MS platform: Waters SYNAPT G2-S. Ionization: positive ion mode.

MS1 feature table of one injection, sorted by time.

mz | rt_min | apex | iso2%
167.080 | 12.96 | 4.7e2 | -
337.236 | 12.96 | 2.9e2 | -
200.237 | 12.96 | 2.4e2 | -
745.594 | 12.96 | 2.4e2 | -
295.152 | 12.96 | 2.3e2 | -
229.069 | 12.96 | 2.0e2 | -
192.111 | 12.96 | 1.9e2 | -
139.098 | 13.01 | 4.8e2 | -
149.107 | 13.01 | 2.9e2 | -
253.143 | 13.01 | 2.4e2 | -
280.194 | 13.01 | 1.8e2 | -
231.084 | 13.07 | 2.4e2 | -
399.308 | 13.07 | 1.7e2 | -
258.821 | 13.07 | 1.6e2 | -
216.129 | 13.15 | 6.5e2 | -
139.123 | 13.15 | 4.3e2 | -
299.111 | 13.15 | 2.7e2 | -
359.201 | 13.15 | 2.5e2 | -
128.143 | 13.21 | 1.2e3 | -
437.873 | 13.21 | 1.0e3 | -
337.104 | 13.21 | 1.0e3 | -
146.980 | 13.21 | 9.8e2 | -
252.876 | 13.21 | 8.5e2 | -
271.151 | 13.21 | 8.1e2 | -
273.094 | 13.21 | 7.8e2 | -
369.887 | 13.21 | 7.3e2 | -
317.120 | 13.21 | 6.7e2 | -
175.954 | 13.21 | 6.0e2 | -
255.120 | 13.21 | 5.4e2 | -
344.867 | 13.21 | 5.1e2 | -
313.234 | 13.21 | 3.6e2 | -
206.893 | 13.21 | 3.5e2 | -
329.156 | 13.21 | 3.4e2 | -
453.850 | 13.21 | 2.2e2 | -
234.894 | 13.29 | 1.3e3 | -
243.121 | 13.29 | 1.1e3 | -
227.954 | 13.29 | 9.3e2 | -
110.071 | 13.29 | 8.9e2 | -
259.915 | 13.29 | 8.5e2 | -
614.812 | 13.29 | 7.5e2 | -
412.854 | 13.29 | 7.2e2 | -
201.111 | 13.29 | 6.8e2 | -
178.123 | 13.29 | 6.6e2 | -
149.083 | 13.29 | 6.0e2 | -
426.828 | 13.29 | 5.4e2 | -
641.836 | 13.29 | 5.3e2 | -
439.149 | 13.29 | 5.1e2 | -
125.071 | 13.34 | 1.2e3 | -
107.060 | 13.34 | 7.1e2 | -
438.854 | 13.34 | 6.3e2 | -
134.071 | 13.34 | 4.4e2 | -
290.075 | 13.34 | 4.3e2 | -
135.043 | 13.34 | 3.6e2 | -
280.094 | 13.34 | 2.9e2 | -
118.065 | 13.42 | 2.5e2 | -
154.966 | 13.48 | 4.0e2 | -
241.884 | 13.48 | 3.8e2 | -
186.900 | 13.48 | 2.6e2 | -
138.964 | 13.54 | 5.9e2 | -
125.963 | 13.54 | 4.7e2 | -
127.980 | 13.54 | 4.4e2 | -
102.013 | 13.62 | 1.1e3 | -
230.890 | 13.62 | 1.1e3 | -
110.977 | 13.62 | 3.3e2 | -
112.980 | 13.62 | 3.1e2 | -
154.990 | 13.62 | 2.9e2 | -
160.964 | 13.67 | 5.4e2 | -
139.964 | 13.67 | 4.1e2 | -
217.859 | 13.67 | 3.5e2 | -
158.003 | 13.67 | 3.0e2 | -
155.986 | 13.67 | 1.5e2 | -
131.951 | 13.75 | 1.3e3 | -
111.968 | 13.75 | 1.1e3 | -
247.892 | 13.75 | 9.6e2 | -
201.887 | 13.75 | 9.3e2 | -
279.864 | 13.75 | 8.4e2 | -
172.862 | 13.75 | 4.3e2 | -
150.915 | 13.75 | 4.1e2 | -
155.961 | 13.75 | 3.6e2 | -
297.876 | 13.75 | 3.3e2 | -
185.892 | 13.75 | 2.8e2 | -
101.986 | 13.75 | 2.3e2 | -
246.862 | 13.75 | 2.2e2 | -
262.857 | 13.81 | 1.1e3 | -
196.912 | 13.81 | 8.3e2 | -
135.993 | 13.81 | 7.9e2 | -
219.898 | 13.81 | 6.1e2 | -
234.863 | 13.81 | 5.6e2 | -
392.813 | 13.81 | 5.1e2 | -
258.885 | 13.81 | 5.0e2 | -
218.867 | 13.81 | 4.6e2 | -
276.885 | 13.81 | 4.2e2 | -
113.940 | 13.81 | 3.9e2 | -
128.972 | 13.81 | 3.2e2 | -
453.786 | 13.81 | 2.0e2 | -
267.876 | 13.81 | 1.9e2 | -
124.956 | 13.89 | 9.7e2 | -
193.917 | 13.89 | 8.0e2 | -
213.922 | 13.89 | 6.6e2 | -
197.911 | 13.89 | 6.0e2 | -
